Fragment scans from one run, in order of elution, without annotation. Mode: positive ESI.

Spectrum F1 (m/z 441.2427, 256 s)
80.0212:11%, 83.0459:15%, 97.0593:8%, 123.0419:9%, 137.0891:9%, 143.1040:16%, 151.1071:10%, 165.0925:10%, 167.1045:8%, 192.1411:10%, 195.1048:9%, 220.1860:10%, 223.0978:8%, 227.0818:11%, 237.1459:10%, 238.0128:8%, 245.1293:8%, 265.1308:9%, 266.1411:9%, 270.0642:9%, 279.1641:8%, 288.1670:8%, 289.1644:11%, 291.1457:9%, 295.0995:10%, 310.1618:8%, 387.2527:9%, 406.1591:8%, 409.2628:8%, 424.2327:8%, 425.2038:16%, 428.1666:9%, 438.2997:13%, 439.1542:8%, 439.2299:61%, 441.2461:100%

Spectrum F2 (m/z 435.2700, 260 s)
99.0400:2%, 111.0734:3%, 123.0452:3%, 123.0802:4%, 123.1206:2%, 136.0421:2%, 141.0888:3%, 143.0838:2%, 169.1229:2%, 175.1000:2%, 184.0714:3%, 189.1313:2%, 193.1177:3%, 196.1080:2%, 211.1271:2%, 223.0841:2%, 229.1489:2%, 237.0246:3%, 243.0866:2%, 245.1329:3%, 249.1448:4%, 265.1428:3%, 291.2049:3%, 295.1498:3%, 318.1774:3%, 323.1107:3%, 347.2231:2%, 351.1795:3%, 361.1483:2%, 365.1557:2%, 399.2487:2%, 400.2439:3%, 417.2738:3%, 418.2711:3%, 433.2567:26%, 435.2727:100%

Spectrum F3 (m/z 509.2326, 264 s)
94.0707:10%, 122.0700:13%, 123.0726:9%, 125.0937:16%, 141.0917:17%, 145.1021:13%, 173.0945:10%, 199.0926:12%, 217.0874:14%, 224.1371:9%, 225.0785:16%, 250.1662:10%, 251.1249:20%, 275.1723:9%, 277.2258:11%, 295.1867:13%, 299.1223:9%, 301.1650:13%, 307.1836:12%, 311.1388:9%, 359.1842:9%, 377.2626:10%, 411.2309:9%, 421.2547:9%, 429.1707:10%, 435.2483:19%, 451.1638:12%, 489.2900:18%, 491.2952:14%, 495.2995:11%, 500.7283:10%, 506.3195:15%, 507.2188:22%, 507.3002:35%, 507.3514:14%, 509.2356:100%

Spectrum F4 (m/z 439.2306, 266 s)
95.0819:5%, 99.0799:6%, 100.0834:5%, 110.1029:5%, 123.1187:7%, 124.1188:6%, 125.0955:8%, 131.0893:13%, 133.1013:5%, 135.0796:6%, 151.1077:12%, 154.0590:5%, 181.1702:6%, 183.0645:7%, 183.1048:5%, 192.0721:5%, 193.1613:6%, 204.0914:6%, 209.0499:6%, 211.0902:5%, 212.0825:6%, 242.0943:6%, 245.1378:5%, 247.1353:5%, 250.1553:6%, 265.1083:7%, 280.1475:7%, 327.2222:5%, 380.1980:6%, 415.1758:6%, 420.2937:6%, 423.1248:6%, 436.2723:12%, 437.2152:15%, 437.2577:17%, 439.2304:100%

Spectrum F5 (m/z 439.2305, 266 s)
119.0874:3%, 123.0405:5%, 125.0943:7%, 139.1097:4%, 151.1094:4%, 200.1257:3%, 207.1293:3%, 219.1364:4%, 227.1340:4%, 229.1357:7%, 231.1352:3%, 234.1229:3%, 243.0993:3%, 245.1133:3%, 256.1406:3%, 262.1483:4%, 264.1713:3%, 277.1313:3%, 285.1187:3%, 286.0129:3%, 294.1008:4%, 312.0944:4%, 313.2046:3%, 317.1670:4%, 350.6569:3%, 361.1853:3%, 380.3011:3%, 402.2631:4%, 419.2723:4%, 421.2695:3%, 423.1327:4%, 425.2631:4%, 436.2805:10%, 437.2136:14%, 437.2532:15%, 439.2302:100%

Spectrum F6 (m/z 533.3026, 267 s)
85.0630:8%, 118.0799:8%, 123.0746:9%, 131.0796:8%, 139.1051:8%, 143.1025:14%, 165.0773:8%, 191.1004:9%, 193.1210:12%, 223.1134:8%, 249.1487:9%, 267.1540:8%, 267.2021:8%, 305.1402:11%, 308.1570:14%, 331.1859:9%, 335.2045:8%, 353.1520:8%, 355.1480:9%, 363.2230:8%, 387.2265:10%, 391.2043:8%, 393.2117:8%, 397.1941:11%, 397.2629:9%, 419.2398:19%, 477.2791:8%, 488.2796:8%, 497.2424:9%, 516.2988:8%, 517.3104:10%, 530.2972:9%, 530.3581:18%, 531.2852:42%, 531.3389:27%, 533.3027:100%

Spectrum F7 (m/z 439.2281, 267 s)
101.0637:3%, 102.0612:3%, 125.0933:4%, 139.1055:6%, 140.0351:3%, 143.1008:4%, 149.0964:5%, 179.1057:3%, 185.0812:3%, 189.0888:3%, 189.1062:3%, 191.1083:3%, 193.1716:3%, 199.1494:3%, 219.0560:3%, 223.1587:5%, 233.1389:3%, 236.1397:3%, 267.1258:3%, 279.1561:3%, 283.1608:5%, 289.0416:3%, 294.1215:6%, 312.1239:5%, 321.2014:3%, 324.1334:3%, 338.1766:5%, 338.6961:3%, 419.2586:4%, 419.3067:5%, 421.2595:3%, 436.2707:7%, 437.2142:14%, 437.2755:9%, 437.3328:3%, 439.2312:100%

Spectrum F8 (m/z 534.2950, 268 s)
143.1148:33%, 149.0963:24%, 158.0392:25%, 189.1074:21%, 203.0352:25%, 206.0943:45%, 223.1422:23%, 227.1299:74%, 238.1212:22%, 245.1366:40%, 249.1413:35%, 263.1625:36%, 265.0798:21%, 291.1584:21%, 295.1508:21%, 307.1564:25%, 328.1471:20%, 329.1384:25%, 333.1547:23%, 373.1876:30%, 387.2310:21%, 402.1772:21%, 417.2497:36%, 419.2382:92%, 435.1892:25%, 461.2563:21%, 474.2578:23%, 475.3032:28%, 498.2706:23%, 515.2936:44%, 517.3187:21%, 531.2576:48%, 531.2935:100%, 531.3449:59%, 532.2947:30%, 532.3380:55%

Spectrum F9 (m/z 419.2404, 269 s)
95.0858:5%, 99.0791:4%, 105.0417:4%, 109.1021:6%, 119.0815:3%, 125.0947:6%, 143.0800:4%, 143.0991:3%, 151.0413:3%, 161.1290:3%, 174.1231:4%, 179.1230:3%, 185.1314:4%, 189.1113:4%, 211.0961:9%, 227.1256:16%, 228.1318:8%, 229.1498:3%, 233.1127:8%, 245.1348:6%, 255.1081:3%, 290.1926:3%, 304.1391:3%, 324.6538:4%, 326.1593:3%, 333.1684:4%, 335.1792:4%, 361.2346:4%, 399.2361:32%, 399.2857:4%, 400.2443:7%, 403.2096:4%, 411.7219:4%, 417.2007:10%, 417.2599:16%, 419.2405:100%

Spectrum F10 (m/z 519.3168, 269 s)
109.0629:12%, 123.0789:6%, 125.0870:7%, 126.0539:8%, 137.0674:6%, 151.0766:11%, 153.0600:8%, 157.1013:13%, 173.1184:9%, 177.1153:10%, 187.1097:7%, 197.1118:6%, 205.1208:7%, 207.0955:9%, 217.1176:8%, 229.0902:6%, 239.1671:7%, 277.1458:7%, 279.0795:10%, 318.1854:10%, 324.6575:7%, 333.1731:13%, 342.7469:7%, 345.2290:9%, 352.1692:8%, 359.1987:9%, 373.2266:20%, 393.2253:7%, 431.2205:6%, 440.2535:6%, 451.2587:6%, 474.1619:7%, 499.2761:12%, 501.2866:21%, 503.2494:7%, 517.3060:100%

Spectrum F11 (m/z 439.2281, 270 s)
83.0433:4%, 99.0410:3%, 119.0805:4%, 131.0882:3%, 134.0710:3%, 135.0642:3%, 136.0537:4%, 152.1124:3%, 165.0713:5%, 169.0953:4%, 173.1196:3%, 179.1054:3%, 183.0873:4%, 198.0828:4%, 207.1399:4%, 227.1229:4%, 239.1732:6%, 245.1912:3%, 283.1688:4%, 305.2386:4%, 309.1108:4%, 311.1967:4%, 312.1316:4%, 314.0434:4%, 338.1505:4%, 341.1560:3%, 369.2288:3%, 393.1998:4%, 397.1607:3%, 423.2365:6%, 423.2996:4%, 425.2517:4%, 436.2739:11%, 437.2166:11%, 437.2533:20%, 439.2303:100%

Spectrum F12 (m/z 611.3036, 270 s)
85.0631:10%, 99.0405:10%, 153.0536:10%, 159.1159:12%, 161.0952:9%, 170.0592:8%, 198.1308:9%, 227.1294:19%, 239.1099:8%, 253.2041:12%, 269.1445:9%, 285.1152:16%, 297.1376:9%, 316.1278:13%, 323.1843:9%, 328.2461:11%, 340.9979:9%, 381.7410:9%, 401.2648:10%, 409.2060:11%, 415.2462:9%, 417.2278:9%, 425.2438:10%, 433.2586:10%, 465.2388:9%, 519.2459:8%, 539.2417:9%, 539.2784:9%, 573.3583:8%, 575.3410:13%, 577.6666:9%, 593.2867:8%, 608.3038:9%, 608.3544:22%, 609.3315:43%, 611.3049:100%

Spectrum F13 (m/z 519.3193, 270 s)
125.0920:6%, 141.0937:8%, 157.0878:6%, 171.1021:9%, 176.1133:5%, 179.0735:6%, 185.1308:5%, 189.1382:5%, 190.1290:5%, 201.1210:9%, 207.1625:6%, 209.1416:6%, 211.1413:5%, 217.1118:11%, 267.1584:8%, 290.1352:6%, 303.1237:6%, 313.2049:5%, 331.2059:6%, 339.1418:5%, 342.2005:5%, 347.1586:7%, 359.2115:8%, 373.2262:6%, 387.2305:9%, 388.2410:7%, 456.1646:7%, 464.2123:5%, 473.2411:7%, 481.3101:6%, 499.2963:10%, 501.3279:5%, 503.3227:5%, 516.2610:7%, 517.2960:68%, 519.3249:100%

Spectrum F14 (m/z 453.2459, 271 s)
105.0752:4%, 121.0611:4%, 128.1102:4%, 141.0934:3%, 154.0957:4%, 161.0584:4%, 163.1111:5%, 168.0955:4%, 171.0997:4%, 180.0783:3%, 183.0711:4%, 183.0990:4%, 183.1157:3%, 186.1288:3%, 191.0991:4%, 209.1084:5%, 211.0588:3%, 215.1359:3%, 227.1254:8%, 257.1384:5%, 282.0979:4%, 291.1689:3%, 302.6974:3%, 310.1729:3%, 355.2238:5%, 375.2530:3%, 383.1410:3%, 394.2762:3%, 415.2592:4%, 433.2793:3%, 435.3108:4%, 450.2426:4%, 450.2810:4%, 451.2289:12%, 451.2688:23%, 453.2458:100%

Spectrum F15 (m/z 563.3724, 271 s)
83.0827:3%, 107.0825:5%, 123.0398:3%, 126.0999:3%, 136.0834:4%, 149.0602:3%, 149.1394:3%, 157.0784:3%, 163.1102:4%, 166.0698:4%, 173.0944:4%, 184.0169:3%, 189.1006:5%, 206.1255:3%, 213.1109:6%, 224.0558:3%, 227.1307:4%, 241.1479:5%, 265.1443:4%, 267.1596:6%, 355.1954:5%, 371.1479:4%, 387.1991:10%, 401.2220:6%, 421.2619:4%, 423.2400:3%, 439.2457:3%, 447.2732:6%, 503.3047:3%, 517.3203:3%, 543.2901:5%, 545.3373:3%, 560.2979:4%, 560.3292:4%, 561.3442:39%, 563.3698:100%

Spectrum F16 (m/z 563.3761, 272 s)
143.0694:3%, 147.1248:3%, 157.0811:5%, 175.0387:3%, 175.1082:3%, 199.1018:3%, 205.1213:6%, 213.1124:15%, 219.0985:5%, 227.1218:4%, 325.1591:4%, 335.1820:4%, 363.1847:4%, 369.1901:4%, 370.1927:4%, 373.1911:4%, 387.2005:10%, 401.2080:4%, 409.2281:4%, 425.2245:3%, 447.2710:4%, 489.2743:4%, 505.3487:3%, 507.3231:5%, 526.2845:4%, 527.3306:4%, 543.2551:4%, 543.3127:6%, 544.2827:4%, 546.2964:4%, 548.3001:3%, 560.3032:4%, 560.3488:9%, 561.2696:14%, 561.3358:43%, 563.3683:100%

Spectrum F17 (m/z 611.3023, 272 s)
99.0428:8%, 110.0662:10%, 125.0926:9%, 127.0629:7%, 127.0814:8%, 143.1081:9%, 151.0827:8%, 155.1137:16%, 167.0649:10%, 167.1094:8%, 168.0880:8%, 184.0722:10%, 193.1615:12%, 201.1259:8%, 205.1100:8%, 206.0654:9%, 219.0941:8%, 243.0972:10%, 245.1387:8%, 248.1186:7%, 263.0682:7%, 295.1569:9%, 365.2239:12%, 393.2234:7%, 396.2260:8%, 399.1521:8%, 409.2003:8%, 422.2674:8%, 438.2230:9%, 577.3698:11%, 595.2360:8%, 608.3138:9%, 608.3581:8%, 608.4108:8%, 609.3240:28%, 611.3060:100%

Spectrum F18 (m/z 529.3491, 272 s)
81.0691:8%, 83.0470:9%, 97.0604:7%, 113.0912:10%, 121.0943:8%, 128.0627:10%, 131.0768:8%, 133.0918:10%, 134.1110:9%, 135.1176:10%, 150.0943:8%, 181.1234:10%, 193.1630:9%, 201.1019:10%, 214.1252:8%, 243.1653:9%, 265.0788:9%, 275.1320:8%, 275.1579:10%, 277.1329:9%, 325.1509:10%, 335.2159:11%, 344.6569:13%, 366.2428:8%, 371.2522:9%, 386.1594:11%, 416.2083:9%, 434.7640:9%, 439.3553:8%, 469.2995:10%, 477.3227:14%, 486.1672:9%, 527.2216:12%, 527.2958:15%, 527.3292:18%, 529.3474:100%

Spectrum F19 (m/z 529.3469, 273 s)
105.0746:12%, 109.0644:10%, 119.0392:8%, 121.0995:10%, 124.0802:7%, 125.0909:8%, 135.1140:9%, 141.0912:15%, 143.1022:10%, 161.0875:10%, 165.0889:13%, 213.1071:11%, 232.1327:10%, 249.1471:7%, 277.2081:7%, 292.1239:12%, 308.1910:8%, 311.1025:7%, 328.1230:9%, 400.7394:10%, 412.3063:7%, 427.2290:9%, 442.2932:8%, 450.2939:9%, 455.3377:9%, 493.2880:8%, 509.2879:8%, 509.3226:12%, 526.2648:8%, 526.3011:8%, 526.3359:9%, 527.1935:8%, 527.2667:18%, 527.3047:16%, 527.3381:10%, 529.3510:100%

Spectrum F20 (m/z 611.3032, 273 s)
93.0302:7%, 99.0453:7%, 143.0944:9%, 165.1344:9%, 181.0875:8%, 183.0994:7%, 195.1831:8%, 223.1336:11%, 227.1302:11%, 245.1539:10%, 255.1259:7%, 285.1401:11%, 293.1173:8%, 327.1808:8%, 333.1747:8%, 335.1824:16%, 339.1957:7%, 370.1377:8%, 405.3084:8%, 415.2390:8%, 437.2122:14%, 451.2298:8%, 539.2567:9%, 558.3044:7%, 575.3856:9%, 581.2117:7%, 590.3512:13%, 591.3869:10%, 595.3616:12%, 603.8594:8%, 604.3392:7%, 608.3163:11%, 608.3701:12%, 609.3265:60%, 609.3846:12%, 611.3011:100%

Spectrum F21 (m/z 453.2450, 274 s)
85.0611:3%, 95.0826:3%, 99.0423:3%, 122.1049:2%, 123.0469:2%, 131.0701:2%, 153.0935:2%, 160.0537:3%, 181.0955:2%, 185.1198:2%, 191.1135:2%, 191.1427:3%, 207.1397:2%, 209.1198:5%, 223.0613:2%, 225.1563:3%, 227.1283:4%, 235.1301:3%, 245.1583:2%, 247.1371:2%, 264.1646:3%, 271.1632:2%, 279.2225:2%, 300.0975:2%, 333.1075:2%, 356.1764:2%, 396.1996:2%, 397.2488:2%, 399.1871:2%, 424.2101:2%, 433.2474:2%, 450.3034:5%, 451.1743:2%, 451.2655:19%, 451.3878:6%, 453.2456:100%

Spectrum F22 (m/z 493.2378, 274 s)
85.0633:4%, 95.0415:3%, 133.1016:3%, 141.0912:5%, 146.1120:3%, 153.0934:3%, 161.0935:4%, 163.0721:2%, 165.0896:4%, 166.0905:3%, 175.1124:3%, 187.1101:4%, 193.0836:3%, 214.1307:3%, 235.1443:2%, 245.1554:2%, 249.1059:3%, 251.0865:3%, 283.1658:3%, 293.1774:2%, 295.1526:3%, 337.1997:3%, 359.2252:3%, 375.1764:4%, 377.2593:3%, 388.3746:2%, 395.2785:3%, 439.2813:2%, 452.0313:3%, 473.2854:3%, 476.2697:3%, 490.3289:3%, 491.2114:3%, 491.2663:13%, 491.3026:23%, 493.2395:100%

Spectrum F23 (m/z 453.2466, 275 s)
83.0474:5%, 94.0699:4%, 97.0982:4%, 99.0453:8%, 119.0851:8%, 133.0674:4%, 135.0963:5%, 149.1363:7%, 159.1139:9%, 160.9801:4%, 163.1076:10%, 165.0882:5%, 179.0328:5%, 193.1198:5%, 195.0912:6%, 196.0863:4%, 199.1531:4%, 201.1300:5%, 215.1404:4%, 222.1327:5%, 227.1283:8%, 231.2015:4%, 253.1362:5%, 293.1704:9%, 298.1855:5%, 301.1778:5%, 312.1284:5%, 333.1367:4%, 402.8487:5%, 413.2231:5%, 422.0160:5%, 437.3088:5%, 438.2568:5%, 451.2670:33%, 451.3807:9%, 453.2472:100%

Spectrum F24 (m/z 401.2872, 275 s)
88.0744:3%, 93.0676:3%, 99.0406:4%, 113.0574:5%, 135.0969:3%, 139.0775:3%, 142.0901:7%, 151.0710:5%, 156.1094:5%, 177.1304:3%, 181.0881:3%, 181.1244:3%, 201.0873:3%, 206.1203:3%, 215.1317:3%, 225.0935:6%, 237.1352:5%, 259.1595:3%, 261.1326:3%, 271.0755:3%, 280.1371:3%, 283.0788:3%, 289.1455:3%, 306.1299:3%, 339.1592:3%, 349.1761:3%, 359.1629:4%, 360.1564:3%, 365.2268:4%, 375.1987:4%, 383.1212:3%, 398.6896:3%, 399.1963:5%, 399.2260:3%, 399.3055:11%, 401.2870:100%

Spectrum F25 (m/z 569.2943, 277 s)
111.0781:3%, 123.0793:4%, 139.0824:3%, 151.0767:3%, 151.1113:3%, 184.0951:3%, 195.1390:4%, 211.0964:5%, 213.1105:3%, 227.1270:4%, 231.0949:3%, 235.1364:3%, 251.1267:6%, 252.1263:4%, 277.1810:3%, 279.1535:5%, 301.0950:3%, 323.1816:3%, 359.2036:3%, 373.1948:3%, 381.1874:10%, 385.1933:5%, 389.2014:3%, 391.2364:3%, 395.1960:4%, 398.1727:3%, 409.2140:4%, 535.3273:3%, 549.2941:3%, 551.3175:3%, 566.3152:5%, 566.3801:9%, 567.2670:4%, 567.3094:16%, 567.3740:10%, 569.2944:100%

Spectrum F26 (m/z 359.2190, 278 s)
81.0651:9%, 119.0873:6%, 123.0423:12%, 137.0245:9%, 146.1050:10%, 149.0710:7%, 151.1101:5%, 158.0745:7%, 175.0915:7%, 183.0887:6%, 195.1752:5%, 198.0811:6%, 199.1437:5%, 201.1462:8%, 205.0647:6%, 212.1178:5%, 225.0101:7%, 233.0696:7%, 235.0979:5%, 245.1387:13%, 247.1327:5%, 253.0746:6%, 254.2127:5%, 255.1663:5%, 257.0803:5%, 279.2064:6%, 284.1138:7%, 289.1508:6%, 323.2043:14%, 324.1660:9%, 338.7631:6%, 341.2065:9%, 357.1752:9%, 357.2066:18%, 357.2599:62%, 359.2212:100%

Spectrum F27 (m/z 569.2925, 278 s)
99.0467:8%, 107.0831:7%, 123.0403:8%, 125.0920:7%, 128.0657:6%, 155.1074:6%, 189.0340:6%, 195.0810:6%, 209.1568:8%, 217.1563:8%, 227.0437:7%, 227.1305:8%, 235.0985:6%, 235.1583:7%, 241.1823:6%, 245.1455:9%, 249.1140:6%, 309.2162:7%, 335.1700:6%, 373.2339:11%, 383.2458:7%, 395.2105:7%, 400.2152:7%, 407.2453:7%, 409.2202:12%, 414.6983:7%, 481.2760:8%, 540.0739:6%, 552.3057:9%, 553.2021:7%, 553.2449:7%, 553.3199:9%, 566.3699:15%, 567.2752:15%, 567.3149:32%, 569.2913:100%

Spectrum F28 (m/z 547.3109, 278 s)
125.0950:21%, 143.1015:26%, 171.1061:31%, 186.0830:20%, 190.1154:23%, 213.0991:20%, 227.1270:33%, 231.1236:25%, 245.1356:37%, 249.1428:19%, 276.1560:18%, 303.7151:21%, 310.1242:19%, 317.1993:21%, 321.1986:20%, 341.1978:45%, 359.2090:66%, 369.2238:45%, 373.2077:22%, 377.1955:19%, 387.2041:40%, 387.2342:48%, 388.2471:24%, 401.2133:30%, 415.2336:41%, 416.2355:28%, 423.1819:20%, 447.2125:19%, 511.2873:41%, 513.2981:24%, 527.3749:18%, 529.3035:59%, 530.3035:25%, 544.3581:21%, 545.2695:64%, 545.3425:100%

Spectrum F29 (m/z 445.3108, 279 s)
97.0642:5%, 97.1075:3%, 119.0874:5%, 123.0381:5%, 133.0613:4%, 133.0992:7%, 140.1123:4%, 170.0874:3%, 171.0076:5%, 173.1331:4%, 175.0323:4%, 176.0963:4%, 179.1344:4%, 190.1146:4%, 205.1217:4%, 217.1169:3%, 227.1317:5%, 235.1295:4%, 239.0904:4%, 245.1402:6%, 254.1324:4%, 261.1062:6%, 271.1713:4%, 301.2132:3%, 337.6919:3%, 345.1604:3%, 346.1571:4%, 392.7232:4%, 402.1672:4%, 411.2685:5%, 424.3573:4%, 425.2546:11%, 427.2718:5%, 443.2249:7%, 443.2627:10%, 445.3126:100%

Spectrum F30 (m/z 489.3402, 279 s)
119.0515:4%, 131.0724:5%, 138.0961:5%, 149.1024:3%, 151.1102:5%, 154.1240:3%, 185.0437:3%, 186.1026:3%, 189.1286:4%, 193.1201:3%, 197.0947:4%, 209.1222:3%, 210.1635:4%, 217.1148:4%, 221.0901:3%, 223.1318:4%, 257.0819:3%, 263.2242:4%, 273.1503:4%, 279.1597:4%, 285.1436:4%, 294.2300:3%, 301.0169:5%, 305.1793:5%, 310.1702:3%, 320.1631:4%, 323.1829:4%, 327.1947:3%, 375.1968:4%, 409.2791:5%, 425.3228:3%, 453.3190:5%, 487.2505:22%, 487.2845:17%, 487.3238:20%, 489.3378:100%

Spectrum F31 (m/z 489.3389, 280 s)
99.0455:8%, 109.0624:6%, 123.0781:10%, 125.0529:6%, 133.0995:6%, 135.0834:8%, 147.1134:9%, 163.0377:5%, 166.0999:6%, 183.0987:6%, 214.1284:9%, 217.1180:6%, 224.9995:6%, 225.1371:5%, 237.1705:7%, 245.1386:7%, 247.1795:6%, 250.1544:6%, 311.1971:6%, 312.1276:6%, 317.1470:6%, 331.1741:5%, 335.2177:5%, 345.2502:5%, 362.1800:6%, 365.0945:5%, 367.1974:7%, 373.2140:6%, 421.2986:6%, 428.2572:5%, 446.2113:5%, 451.2728:6%, 470.3162:6%, 472.2158:5%, 487.2917:40%, 489.3361:100%

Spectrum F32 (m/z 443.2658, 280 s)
86.0285:31%, 99.0409:31%, 107.0826:60%, 111.0807:37%, 127.0787:31%, 130.0650:37%, 137.0995:40%, 155.1036:53%, 157.0534:37%, 167.0671:43%, 179.0697:39%, 189.1545:30%, 209.1206:33%, 219.1744:35%, 223.1479:37%, 227.1316:59%, 253.1283:30%, 256.1139:35%, 266.1581:34%, 267.1447:30%, 271.1297:48%, 285.1349:31%, 289.0655:30%, 289.1432:34%, 295.2236:36%, 366.8819:45%, 373.1544:34%, 385.2049:34%, 391.1622:55%, 401.0189:43%, 409.2639:46%, 423.2483:40%, 425.2475:45%, 432.2650:35%, 440.7155:54%, 441.2477:100%

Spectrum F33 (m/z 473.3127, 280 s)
83.0450:44%, 107.0838:40%, 121.0944:37%, 127.0701:43%, 133.1044:76%, 137.0942:48%, 143.1032:67%, 145.0989:51%, 151.1109:57%, 159.0769:39%, 163.1105:36%, 167.1151:61%, 169.0878:36%, 173.0776:40%, 182.1245:39%, 199.0638:43%, 209.1157:45%, 217.1555:47%, 227.0580:36%, 227.1227:59%, 227.1447:43%, 235.1644:68%, 245.1304:37%, 353.1731:39%, 355.1917:40%, 363.1508:37%, 409.1903:37%, 453.6655:47%, 454.2643:39%, 455.2614:41%, 457.2870:65%, 471.1516:56%, 471.2409:81%, 471.2771:100%, 471.3217:79%, 471.3615:45%

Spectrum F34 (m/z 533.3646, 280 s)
93.0675:5%, 139.0736:6%, 184.0699:12%, 189.1170:5%, 208.1367:4%, 257.2457:4%, 265.1407:3%, 273.1132:3%, 333.2045:6%, 343.1722:4%, 353.2474:4%, 359.2405:10%, 361.2621:3%, 373.2278:9%, 377.2236:4%, 379.1942:5%, 387.2384:6%, 397.2374:4%, 402.2405:4%, 475.2892:5%, 477.2857:3%, 477.3244:6%, 495.3045:4%, 496.3419:5%, 497.2818:6%, 497.3120:6%, 499.2797:4%, 515.2774:5%, 515.3183:11%, 515.3865:4%, 517.3148:6%, 517.3455:3%, 518.3259:4%, 530.3194:7%, 531.2991:27%, 533.3665:100%

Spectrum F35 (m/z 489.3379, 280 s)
93.0687:5%, 96.0473:5%, 121.0678:6%, 125.0959:6%, 151.1097:7%, 153.0475:6%, 161.1187:8%, 173.1290:6%, 186.1113:5%, 205.1205:10%, 224.1755:5%, 225.1668:7%, 235.0927:5%, 235.1681:7%, 245.0738:6%, 246.1635:5%, 247.0944:6%, 247.1657:5%, 286.1504:7%, 292.1667:6%, 307.1243:5%, 308.1870:6%, 309.2026:6%, 348.1900:6%, 401.1715:6%, 401.2206:5%, 403.2217:5%, 407.3560:6%, 429.2733:7%, 453.2216:6%, 456.2870:8%, 469.2641:6%, 471.1779:7%, 487.2910:46%, 487.3497:11%, 489.3420:100%

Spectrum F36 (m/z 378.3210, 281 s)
89.0563:5%, 110.1040:6%, 121.0951:4%, 125.0942:4%, 136.0505:4%, 137.0695:5%, 161.0666:4%, 161.0953:5%, 162.1210:4%, 163.1088:5%, 169.1045:8%, 173.1507:5%, 179.1523:4%, 195.1211:4%, 207.1253:4%, 210.1304:4%, 215.1847:4%, 216.1182:7%, 227.0591:6%, 232.0922:4%, 233.1158:4%, 233.1467:5%, 235.1037:5%, 242.2479:7%, 243.2485:6%, 261.1467:6%, 263.0497:5%, 275.1232:4%, 286.2765:14%, 313.2004:5%, 316.2842:5%, 319.1896:5%, 349.1604:5%, 349.2411:5%, 376.1592:5%, 378.3203:100%

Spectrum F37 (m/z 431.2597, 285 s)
86.0945:1%, 125.0188:1%, 125.0947:1%, 127.0046:1%, 127.0753:1%, 133.0687:1%, 133.1044:1%, 161.1006:1%, 189.0462:1%, 191.1226:1%, 217.0825:1%, 245.1343:1%, 249.1430:1%, 257.1812:1%, 261.1060:1%, 271.1935:1%, 279.2350:1%, 299.0925:1%, 301.2083:1%, 305.1913:1%, 307.0512:1%, 313.1616:1%, 317.1984:1%, 343.2409:1%, 356.1237:1%, 371.2150:1%, 395.2468:1%, 411.2760:1%, 412.1038:1%, 413.2328:1%, 413.2663:1%, 414.2618:1%, 415.2391:1%, 429.2768:4%, 429.3685:1%, 431.2613:100%

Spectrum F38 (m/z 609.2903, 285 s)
99.0442:3%, 131.0901:3%, 143.1028:3%, 153.0848:4%, 164.0566:3%, 177.1618:3%, 181.0821:3%, 209.0764:4%, 210.1044:3%, 215.1308:4%, 243.1513:3%, 273.1733:3%, 323.2256:3%, 326.1628:3%, 328.2031:3%, 333.2077:4%, 334.1732:3%, 360.6778:3%, 381.1890:3%, 401.2240:4%, 406.1854:3%, 421.1805:10%, 422.1853:3%, 423.1920:8%, 435.1918:6%, 451.2322:4%, 470.1927:3%, 489.2264:4%, 571.3640:3%, 606.3508:4%, 606.3940:6%, 607.2798:5%, 607.3207:14%, 607.3773:9%, 607.4236:3%, 609.2880:100%

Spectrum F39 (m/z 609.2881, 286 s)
83.0866:6%, 95.0840:7%, 125.0957:6%, 143.1035:7%, 166.0866:5%, 173.1499:5%, 175.1449:7%, 209.1538:6%, 227.1345:9%, 232.1012:6%, 246.0530:5%, 246.1732:5%, 295.1835:5%, 301.1162:5%, 301.1432:5%, 331.1686:5%, 341.1691:5%, 359.2343:5%, 363.7271:6%, 369.2086:8%, 393.2185:5%, 395.2088:5%, 411.3810:6%, 423.2062:10%, 429.3074:5%, 435.2017:5%, 437.2405:6%, 457.2865:5%, 482.2416:6%, 588.3441:5%, 592.3716:7%, 606.3425:12%, 606.4307:7%, 607.3076:27%, 607.3501:23%, 609.2859:100%

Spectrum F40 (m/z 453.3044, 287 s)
99.0443:4%, 100.9604:3%, 109.9971:3%, 111.0792:4%, 133.0879:8%, 135.1127:4%, 136.1043:3%, 145.0673:5%, 149.0943:3%, 151.0989:4%, 159.1090:3%, 163.0465:3%, 170.1138:4%, 171.1371:100%, 172.1421:13%, 182.1374:4%, 186.0900:3%, 187.1040:5%, 247.0587:4%, 249.1711:4%, 256.2654:8%, 286.2685:3%, 303.2118:5%, 315.1221:3%, 326.1791:4%, 327.1318:4%, 327.2179:3%, 345.3158:5%, 371.2453:5%, 433.2668:4%, 433.3302:3%, 437.3448:6%, 450.3807:23%, 451.2073:7%, 451.2630:11%, 451.3796:14%
